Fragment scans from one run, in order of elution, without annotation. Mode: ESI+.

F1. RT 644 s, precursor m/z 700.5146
184.0807	15
189.0157	11
191.0210	15
204.0340	13
209.0794	11
216.0545	15
228.0523	11
287.2436	11
310.2130	12
312.2321	11
322.2722	39
327.2378	13
328.1961	14
328.2646	18
330.7428	14
332.9180	14
338.2367	81
354.2036	12
356.2458	44
357.2558	15
399.2051	17
401.2310	43
402.2339	39
403.2050	13
403.2764	18
403.2977	13
404.3167	12
419.2422	23
496.8676	14
550.6371	13
552.3782	15
565.2355	11
637.5113	14
638.5245	14
655.5009	25
700.5139	100

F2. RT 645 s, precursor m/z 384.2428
142.0209	14
155.0426	12
163.1475	12
200.0622	12
215.1749	12
248.1594	16
268.2057	14
290.2059	12
292.1926	11
294.2053	17
296.1967	12
299.2356	12
306.2209	10
308.2247	45
322.2709	29
323.2704	26
324.2098	14
324.2815	18
326.2390	89
327.2326	17
329.2605	12
330.2341	13
332.2542	25
338.2408	38
339.2323	12
342.2494	10
344.2449	42
356.2472	15
356.9619	13
363.2706	17
364.2595	11
366.7326	14
381.3271	16
382.2727	12
382.3459	15
384.2408	100

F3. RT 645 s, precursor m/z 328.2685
149.1280	24
153.0665	34
158.0305	39
159.1383	23
172.9894	29
188.0182	29
198.9715	29
203.9799	36
211.1506	33
226.9147	34
232.9319	38
237.9060	22
247.8898	24
280.0807	23
282.9725	25
285.2725	27
286.3070	100
287.2368	35
291.2680	25
292.3491	36
306.2197	27
311.2903	45
326.3112	36

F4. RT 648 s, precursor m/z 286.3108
105.0706	5
150.1284	6
156.0353	8
163.1118	6
190.1308	6
191.1805	7
192.1476	7
202.9239	6
204.1817	7
206.8922	6
213.1586	8
213.8980	5
215.1427	5
219.9773	6
220.9347	10
224.8955	5
227.1455	5
233.1080	5
240.2631	8
242.0556	5
242.9141	6
243.1716	5
243.2026	6
245.2242	6
257.1779	6
265.9030	6
268.2992	5
269.2238	7
271.1306	6
271.2388	7
284.1554	6
284.2057	6
284.2561	5
284.2947	14
284.3291	18
286.3096	100

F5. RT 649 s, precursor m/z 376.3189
101.9464	6
173.1149	5
175.0370	4
186.0965	5
186.9281	6
252.9854	5
257.1842	7
260.0936	7
261.8683	6
272.9030	5
274.0582	9
290.8773	5
294.8963	6
296.9470	6
298.1313	6
300.7107	4
307.1710	6
309.8836	4
313.2173	5
315.1468	5
316.2359	4
324.9626	5
326.1511	4
329.6793	5
331.2204	4
343.3840	8
344.0482	7
346.9520	6
347.0781	5
351.9036	6
371.2817	3
372.4100	3
374.2249	5
374.2557	4
374.3558	4
376.3185	100

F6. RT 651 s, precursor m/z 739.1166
116.0517	17
117.0568	7
127.0342	15
172.1155	100
173.1195	10
173.1542	12
174.1088	10
232.1882	8
251.1812	8
327.2267	9
399.2025	9
401.0236	31
402.0218	20
403.0151	35
404.0644	7
405.2814	10
417.8171	11
419.0395	17
420.0627	8
421.0374	7
422.0176	7
440.7328	8
441.3012	8
443.2558	8
447.9189	7
458.8218	8
605.8598	7
625.1796	8
633.3270	12
644.0297	7
651.8666	7
657.2587	7
672.7937	7
685.9694	8
712.4171	9
739.1146	66

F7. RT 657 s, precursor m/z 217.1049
138.9990	10
158.0930	12
167.0882	11
171.0031	8
174.0169	14
174.9870	10
181.9820	8
187.1188	12
191.0622	12
217.1040	100

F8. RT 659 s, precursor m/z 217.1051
119.0115	8
135.0041	8
135.1036	10
137.0677	12
140.9745	8
145.0969	7
148.1138	8
156.0951	8
169.0879	14
176.9724	12
183.1302	13
193.0176	13
198.1414	8
217.1057	100

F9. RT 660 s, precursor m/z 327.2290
109.1008	14
113.1327	9
119.0885	9
131.0470	7
171.0188	9
193.9256	11
198.9098	9
204.8848	7
228.1485	13
233.9596	11
242.0774	7
261.1283	6
262.9333	12
268.2761	15
268.3003	8
279.0958	6
282.2833	10
285.2820	7
286.3102	12
286.9333	11
287.2975	8
288.2057	8
293.1016	5
303.2147	10
303.2910	10
304.1546	9
304.7310	13
305.2906	11
305.6906	7
305.8855	6
313.1365	9
314.2256	14
325.0633	16
325.1987	11
325.2130	8
327.2285	100

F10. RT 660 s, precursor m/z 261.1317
132.9631	10
135.1198	5
145.0993	11
156.8942	10
167.9589	11
176.9406	11
182.9579	9
193.0868	8
197.8754	10
204.9304	10
216.9506	12
218.1364	14
221.1390	8
228.1545	14
246.1102	11
259.1671	12
259.2870	21
261.1319	100

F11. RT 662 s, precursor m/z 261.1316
127.8858	9
137.8914	6
175.1424	8
200.9245	8
203.1394	6
219.0515	8
221.0146	6
222.1887	9
228.9186	7
241.1988	9
259.2791	20
261.1299	100

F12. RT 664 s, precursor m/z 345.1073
100.0743	4
107.0855	5
132.0650	5
143.9819	4
156.1378	29
160.9914	4
183.0763	4
201.0712	6
203.1394	4
208.9498	3
262.9194	3
264.1180	6
266.9426	4
287.1457	5
287.8307	5
294.0563	5
302.9963	6
303.2285	5
303.9498	7
304.9151	4
305.1897	5
307.3281	6
312.2280	6
312.2847	4
315.9778	6
331.2097	3
339.1709	4
340.7928	3
343.2146	6
343.3990	4
345.1060	100

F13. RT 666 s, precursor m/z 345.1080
129.9217	2
138.9652	2
156.1375	20
157.1411	5
158.1381	1
172.1214	1
176.0470	2
177.0889	2
186.9228	1
197.1370	2
209.1944	2
246.8631	1
274.7935	1
287.2300	2
294.7222	2
302.0756	2
302.2174	1
305.9133	1
317.1322	1
323.7441	1
325.2032	2
335.1496	1
345.1057	100

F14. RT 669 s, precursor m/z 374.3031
122.0703	7
134.1221	7
172.1056	9
174.9422	6
180.9578	7
191.0813	6
198.9713	9
213.9037	9
220.9435	7
254.1928	8
259.1700	7
260.0679	8
266.1918	7
276.9850	11
295.1902	6
302.8437	12
304.9496	7
308.9874	8
309.9502	7
310.1534	7
318.9882	8
325.2316	8
328.0011	8
331.2168	7
341.8920	8
342.0466	7
343.8562	8
346.9631	10
356.3001	8
358.0039	8
363.1168	9
371.4070	9
371.7343	11
372.2371	7
372.3830	8
374.3013	100

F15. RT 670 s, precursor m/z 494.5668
220.9317	14
227.0314	10
241.9224	11
263.0386	13
274.9286	12
280.9038	12
290.9248	12
321.2136	11
324.1737	7
335.0271	13
361.1967	8
364.2554	10
370.3542	9
402.8969	12
421.3227	13
428.7408	11
432.9377	18
435.1518	10
436.9055	11
453.2711	11
454.3438	14
455.3072	8
455.3455	14
456.8841	8
457.2330	8
457.3223	9
460.3918	12
462.3153	8
466.0972	10
470.2527	13
474.9382	12
475.3329	11
477.2440	14
482.4580	19
492.3569	9
494.5632	100

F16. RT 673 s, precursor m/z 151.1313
120.0807	10
134.0959	34
135.1041	100
136.1084	15
151.1303	17

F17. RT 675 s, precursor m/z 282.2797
109.0758	11
120.8793	7
123.1104	10
139.1092	7
147.1151	9
158.0479	9
169.0981	9
173.1306	10
180.9043	7
190.9576	6
200.2019	63
201.2023	14
207.9785	9
208.9526	10
218.9100	8
228.1093	6
236.0677	7
239.9824	5
242.0587	5
243.0660	9
243.9169	6
251.0708	4
258.0947	11
259.0067	5
261.9005	6
266.2503	6
282.2805	100

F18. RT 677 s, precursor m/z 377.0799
107.9666	1
145.0992	1
149.1303	1
156.1380	1
157.1560	1
158.9675	1
188.1109	1
207.9814	1
232.9834	1
235.8904	1
236.0646	1
236.9736	1
237.9059	1
250.9384	1
256.8907	1
263.1033	1
264.9627	1
275.9130	1
312.2881	1
313.1962	1
317.1462	1
328.9210	1
343.0117	1
357.2212	1
357.2475	1
359.9572	1
361.2157	1
369.0151	1
373.1017	1
375.2438	1
375.3014	3
377.0771	100

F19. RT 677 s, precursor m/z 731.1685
377.0782	100
378.0798	22
379.0763	15

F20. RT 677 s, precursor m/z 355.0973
147.0837	4
156.1378	100
156.1795	5
156.1999	5
157.1398	8
195.1441	4
210.9077	5
285.1615	4
288.1717	4
304.1752	4
336.2933	7
352.3139	5
353.2452	5
355.0944	35

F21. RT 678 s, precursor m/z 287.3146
105.0665	19
109.1007	25
119.0831	22
127.8903	31
133.1031	36
144.9746	39
147.1211	39
201.1191	19
212.1494	28
220.2164	33
220.9288	19
229.1505	33
232.9439	34
238.9723	24
239.1784	17
245.1151	27
269.2300	58
270.9504	14
287.3178	100

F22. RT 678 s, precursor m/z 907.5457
156.1422	9
172.1187	9
270.9700	6
289.9108	6
301.2114	6
349.1018	6
374.3140	7
377.0776	100
378.0775	18
378.3364	5
379.0740	25
380.0765	9
395.8298	7
399.8788	6
400.8624	6
429.0789	7
429.8253	9
436.0242	8
454.2039	6
505.8910	5
530.8741	7
534.3647	6
553.8709	7
554.1379	7
562.5508	6
592.4102	6
650.6274	8
655.8257	6
733.6507	7
747.2542	6
777.9913	6
795.4462	7
837.4898	7
839.7202	10
859.3201	9
889.0875	5

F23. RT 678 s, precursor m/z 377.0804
97.9652	1
100.9742	1
129.1493	1
145.1017	1
156.1385	3
157.1393	1
186.9146	1
241.8916	1
250.8597	1
274.8958	1
294.8965	1
303.2909	1
311.1955	1
338.2260	1
374.3041	1
375.2191	1
375.3038	1
377.0787	100

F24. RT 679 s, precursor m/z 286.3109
107.0834	6
109.1112	10
118.0710	5
128.9865	7
140.1134	4
157.1236	5
161.1050	10
169.1008	11
173.1307	8
177.1683	6
200.9019	5
201.1644	5
212.9909	9
216.9241	6
220.9288	8
221.1034	6
225.1613	8
237.9919	6
244.9033	6
250.9984	8
253.1090	4
257.9925	5
267.7105	8
269.2301	6
272.2066	6
284.3315	8
286.3098	100

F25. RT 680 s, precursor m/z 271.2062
119.0440	9
119.0829	9
124.0374	10
128.9842	11
142.0731	8
143.0868	24
145.1011	31
149.9968	14
154.0776	10
155.0886	21
157.1020	10
158.1078	11
158.9676	11
163.1602	10
168.1033	11
169.1014	19
170.0992	10
171.1184	16
173.0993	8
173.1322	10
182.1082	28
183.1183	10
184.1254	12
185.1245	18
188.9691	8
194.9552	9
196.1180	11
197.1279	23
203.0288	11
204.9133	11
206.9324	9
212.1437	9
218.1276	10
227.1755	12
249.9213	10
271.2055	100

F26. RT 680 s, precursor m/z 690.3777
377.0779	100
378.0796	21
379.0721	21

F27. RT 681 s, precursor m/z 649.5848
126.9424	9
289.8161	8
291.8355	6
332.9906	10
333.2703	9
335.2023	9
336.2846	100
336.9353	8
337.1047	11
337.2093	13
337.2896	30
338.1092	7
338.2846	10
344.1703	9
352.2512	8
356.8529	10
369.1300	8
377.0729	17
382.9182	12
414.9340	7
420.8249	8
423.8268	7
426.2887	7
464.3334	7
489.7730	8
545.1380	7
559.4306	10
562.8249	7
565.0225	9
583.8630	7
592.0909	8
600.0156	10
607.2031	8
630.3308	8
633.9986	8
647.4842	14

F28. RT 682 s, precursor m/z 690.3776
156.1413	7
157.1436	6
184.0741	5
189.9800	5
193.0453	6
337.0887	4
338.1162	5
365.1299	5
377.0800	100
377.1376	7
377.2922	6
378.0779	24
378.1122	5
379.0747	37
380.0756	5
380.9890	5
381.0706	5
385.2897	9
394.7656	4
412.8125	4
436.3487	4
467.7748	5
475.2292	5
476.8054	5
506.3390	6
527.4729	5
558.2216	6
558.3109	5
614.9811	5
618.8367	6
646.3959	5
653.0413	4
688.4736	4

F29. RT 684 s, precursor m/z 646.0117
172.1169	10
202.0177	13
208.0475	9
214.1660	11
243.9357	10
257.2227	12
276.8925	8
291.1084	9
298.1315	10
304.1823	7
304.9568	11
311.2552	11
326.9857	8
348.8937	7
361.0753	24
366.8965	12
381.2532	8
401.0139	10
414.0952	7
468.3345	9
489.9050	10
493.9129	8
502.1605	6
517.0397	6
522.4388	11
538.8923	6
558.7529	7
562.9193	7
582.4500	7
609.2054	7
616.1611	7
630.6006	6
643.4594	10
644.0083	100
644.5008	10
646.0095	17

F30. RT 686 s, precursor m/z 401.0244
116.0514	13
117.0580	20
124.9968	13
166.9853	10
172.1151	100
173.1145	13
188.1519	12
194.9301	16
228.8403	15
238.9815	14
247.0601	17
262.2518	12
262.9125	14
274.9354	11
290.1312	16
293.8788	15
297.7982	22
300.1520	13
311.2972	13
323.8873	13
327.2340	10
337.9824	15
345.2417	10
348.9916	20
349.9874	11
358.0003	17
361.0825	91
362.0815	25
363.0732	20
367.9913	12
377.9959	15
378.2629	15
379.7779	12
387.0024	14
398.3799	14
398.9243	14

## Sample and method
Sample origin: Actinomyces naeslundii
Instrument: maXis
Time: 72 h
Material: bacterial culture extract
Medium: SHI medium
Study: Actinomyces naeslundi oral isolate
